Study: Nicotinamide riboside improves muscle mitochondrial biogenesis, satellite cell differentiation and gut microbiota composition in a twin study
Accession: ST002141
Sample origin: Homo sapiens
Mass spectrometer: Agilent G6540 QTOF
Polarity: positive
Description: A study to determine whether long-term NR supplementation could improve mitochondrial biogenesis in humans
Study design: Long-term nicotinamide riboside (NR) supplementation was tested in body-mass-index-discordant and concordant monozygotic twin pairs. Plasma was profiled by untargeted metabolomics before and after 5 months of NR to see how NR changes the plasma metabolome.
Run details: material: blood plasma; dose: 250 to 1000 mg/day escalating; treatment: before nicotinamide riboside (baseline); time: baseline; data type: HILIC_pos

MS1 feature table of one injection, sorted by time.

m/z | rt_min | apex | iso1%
90.976 | 6.18 | 4.4e2 | -
149.024 | 6.18 | 4.3e2 | -
173.078 | 6.18 | 4.1e2 | -
284.295 | 6.20 | 1.4e3 | -
383.399 | 6.20 | 1.1e3 | -
317.058 | 6.21 | 5.3e2 | -
409.371 | 6.21 | 5.2e2 | -
708.509 | 6.21 | 4.6e2 | -
422.344 | 6.21 | 3.9e2 | -
377.325 | 6.22 | 7.4e2 | -
497.423 | 6.22 | 4.0e2 | -
132.076 | 6.23 | 1.2e3 | -
392.288 | 6.23 | 9.0e2 | -
227.175 | 6.23 | 8.9e2 | -
199.128 | 6.23 | 7.9e2 | -
223.988 | 6.25 | 7.6e2 | -
114.066 | 6.25 | 5.4e2 | -
182.961 | 6.25 | 4.9e2 | -
702.534 | 6.25 | 4.3e2 | -
541.449 | 6.25 | 4.2e2 | -
162.076 | 6.26 | 1.1e3 | -
123.054 | 6.26 | 4.5e2 | -
122.054 | 6.27 | 1.0e3 | -
211.145 | 6.27 | 5.4e2 | -
229.199 | 6.27 | 5.2e2 | -
675.680 | 6.27 | 4.0e2 | -
198.159 | 6.28 | 7.6e2 | -
145.076 | 6.28 | 3.9e2 | -
103.050 | 6.29 | 4.8e2 | -
311.315 | 6.29 | 3.9e2 | -
331.093 | 6.30 | 1.2e3 | -
609.195 | 6.30 | 6.1e2 | -
237.168 | 6.30 | 4.9e2 | -
546.023 | 6.30 | 4.5e2 | -
342.063 | 6.31 | 2.0e3 | 35
347.064 | 6.31 | 1.7e3 | -
492.127 | 6.31 | 1.7e3 | -
477.162 | 6.31 | 1.7e3 | -
159.149 | 6.31 | 1.5e3 | -
151.048 | 6.31 | 1.4e3 | -
152.033 | 6.31 | 1.3e3 | -
540.234 | 6.31 | 9.9e2 | -
346.060 | 6.31 | 9.7e2 | -
809.520 | 6.31 | 8.8e2 | -
208.134 | 6.31 | 7.8e2 | -
682.159 | 6.31 | 5.8e2 | -
162.126 | 6.31 | 5.2e2 | -
59.060 | 6.31 | 5.1e2 | -
478.038 | 6.32 | 2.1e3 | 26
184.145 | 6.32 | 1.9e3 | -
359.092 | 6.32 | 1.1e3 | -
369.047 | 6.32 | 1.1e3 | -
222.113 | 6.32 | 1.0e3 | -
337.109 | 6.32 | 9.5e2 | -
578.100 | 6.32 | 7.3e2 | -
537.096 | 6.32 | 6.3e2 | -
521.127 | 6.32 | 4.8e2 | -
416.144 | 6.32 | 4.3e2 | -
136.112 | 6.33 | 7.8e2 | -
196.145 | 6.33 | 7.3e2 | -
363.309 | 6.33 | 4.2e2 | -
658.510 | 6.35 | 6.7e2 | -
213.121 | 6.36 | 4.6e2 | -
150.013 | 6.36 | 4.6e2 | -
251.184 | 6.36 | 4.4e2 | -
161.092 | 6.36 | 3.7e2 | -
322.188 | 6.37 | 1.9e3 | 27
104.071 | 6.37 | 1.8e3 | -
142.097 | 6.37 | 5.7e2 | -
707.490 | 6.37 | 5.0e2 | -
92.933 | 6.37 | 4.5e2 | -
162.077 | 6.37 | 4.4e2 | -
190.119 | 6.38 | 1.8e3 | -
157.133 | 6.38 | 4.0e2 | -
242.221 | 6.38 | 3.9e2 | -
428.335 | 6.39 | 7.6e2 | -
225.131 | 6.39 | 5.8e2 | -
223.988 | 6.39 | 4.9e2 | -
537.535 | 6.40 | 8.7e2 | -
170.129 | 6.40 | 6.2e2 | -
322.286 | 6.40 | 5.9e2 | -
734.988 | 6.41 | 5.3e2 | -
513.417 | 6.41 | 3.7e2 | -
736.990 | 6.42 | 1.3e3 | -
384.347 | 6.42 | 9.3e2 | -
735.984 | 6.42 | 9.2e2 | -
116.033 | 6.42 | 8.4e2 | -
500.044 | 6.42 | 7.1e2 | -
708.503 | 6.42 | 6.4e2 | -
493.088 | 6.42 | 5.7e2 | -
155.082 | 6.42 | 5.5e2 | -
824.070 | 6.43 | 2.0e3 | 33
478.063 | 6.43 | 2.0e3 | -
1082.997 | 6.43 | 8.0e2 | -
1058.011 | 6.43 | 7.6e2 | -
302.019 | 6.43 | 6.5e2 | -
468.089 | 6.43 | 4.9e2 | -
628.499 | 6.43 | 4.2e2 | -
703.516 | 6.43 | 4.0e2 | -
1113.925 | 6.43 | 3.8e2 | -
345.022 | 6.44 | 1.9e3 | -
1383.042 | 6.44 | 1.4e3 | 133
1436.956 | 6.44 | 1.4e3 | 115
344.014 | 6.44 | 9.9e2 | -
1062.018 | 6.44 | 9.5e2 | 42
150.076 | 6.44 | 8.8e2 | -
1405.019 | 6.44 | 8.7e2 | -
1421.997 | 6.44 | 6.1e2 | 44
1035.028 | 6.44 | 6.0e2 | -
639.109 | 6.44 | 5.3e2 | -
1075.983 | 6.44 | 5.2e2 | -
165.112 | 6.44 | 4.5e2 | -
1381.032 | 6.44 | 4.3e2 | -
1057.008 | 6.44 | 4.2e2 | -
1383.029 | 6.45 | 1.5e3 | 126
1407.025 | 6.45 | 1.3e3 | 47
132.066 | 6.45 | 1.1e3 | -
1092.952 | 6.45 | 1.1e3 | -
1382.033 | 6.45 | 8.3e2 | -
1434.959 | 6.45 | 7.2e2 | 105
331.055 | 6.45 | 6.3e2 | -
1090.949 | 6.45 | 5.7e2 | -
1060.520 | 6.45 | 5.3e2 | -
1404.017 | 6.45 | 5.2e2 | -
1427.005 | 6.45 | 4.5e2 | -
303.026 | 6.45 | 4.2e2 | -
1429.011 | 6.45 | 4.0e2 | -
363.308 | 6.45 | 3.8e2 | -
737.986 | 6.45 | 3.8e2 | -
789.992 | 6.45 | 3.7e2 | -
1036.029 | 6.46 | 1.4e3 | -
690.027 | 6.46 | 1.0e3 | -
1091.949 | 6.46 | 8.8e2 | -
788.957 | 6.46 | 6.5e2 | -
180.087 | 6.46 | 5.2e2 | -
786.961 | 6.46 | 4.9e2 | -
235.092 | 6.46 | 4.8e2 | -
428.382 | 6.46 | 4.5e2 | -
243.287 | 6.46 | 4.3e2 | -
887.005 | 6.46 | 4.1e2 | 77
716.010 | 6.47 | 1.3e3 | 31
1059.007 | 6.47 | 1.3e3 | -
787.951 | 6.47 | 7.6e2 | -
1076.988 | 6.47 | 5.7e2 | -
157.171 | 6.47 | 5.5e2 | -
876.013 | 6.47 | 5.1e2 | 84
1113.938 | 6.47 | 3.7e2 | -
487.949 | 6.48 | 1.2e3 | 49
713.002 | 6.48 | 9.6e2 | -
1093.951 | 6.48 | 4.7e2 | -
689.015 | 6.48 | 4.4e2 | -
378.325 | 6.48 | 4.1e2 | -
1074.974 | 6.48 | 3.8e2 | -
141.066 | 6.49 | 5.3e2 | -
382.991 | 6.49 | 5.2e2 | -
302.023 | 6.49 | 5.1e2 | -
317.083 | 6.49 | 4.8e2 | -
516.100 | 6.49 | 4.3e2 | -
232.014 | 6.49 | 4.0e2 | -
1080.990 | 6.50 | 5.4e2 | -
730.974 | 6.50 | 4.9e2 | -
273.039 | 6.50 | 4.7e2 | -
381.341 | 6.50 | 4.5e2 | -
712.010 | 6.50 | 4.2e2 | -
389.975 | 6.51 | 5.8e2 | -
114.055 | 6.51 | 5.8e2 | -
367.003 | 6.51 | 5.3e2 | -
468.092 | 6.51 | 5.1e2 | -
282.278 | 6.51 | 4.6e2 | -
729.974 | 6.51 | 4.5e2 | -
367.992 | 6.52 | 1.9e3 | -
390.982 | 6.52 | 1.1e3 | -
1081.993 | 6.52 | 8.5e2 | -
381.986 | 6.52 | 6.4e2 | -
486.956 | 6.52 | 5.0e2 | -
809.931 | 6.52 | 4.3e2 | -
237.233 | 6.53 | 6.9e2 | -
758.974 | 6.53 | 4.0e2 | -
132.077 | 6.53 | 3.8e2 | -
494.071 | 6.54 | 9.3e2 | -
212.141 | 6.54 | 9.0e2 | -
208.133 | 6.54 | 4.4e2 | -
256.175 | 6.54 | 4.0e2 | -
384.405 | 6.54 | 4.0e2 | -
312.362 | 6.54 | 3.9e2 | -
544.095 | 6.55 | 1.7e3 | -
521.105 | 6.55 | 1.7e3 | -
493.064 | 6.55 | 1.0e3 | -
70.065 | 6.55 | 9.2e2 | -
868.118 | 6.55 | 8.6e2 | -
867.116 | 6.55 | 7.9e2 | -
116.071 | 6.55 | 7.4e2 | -
115.087 | 6.55 | 6.4e2 | -
102.055 | 6.55 | 4.7e2 | -
169.094 | 6.55 | 4.2e2 | -
219.098 | 6.56 | 2.0e3 | -
113.071 | 6.56 | 1.6e3 | -
377.327 | 6.56 | 5.0e2 | -
513.415 | 6.56 | 3.7e2 | -
565.565 | 6.57 | 7.5e2 | -
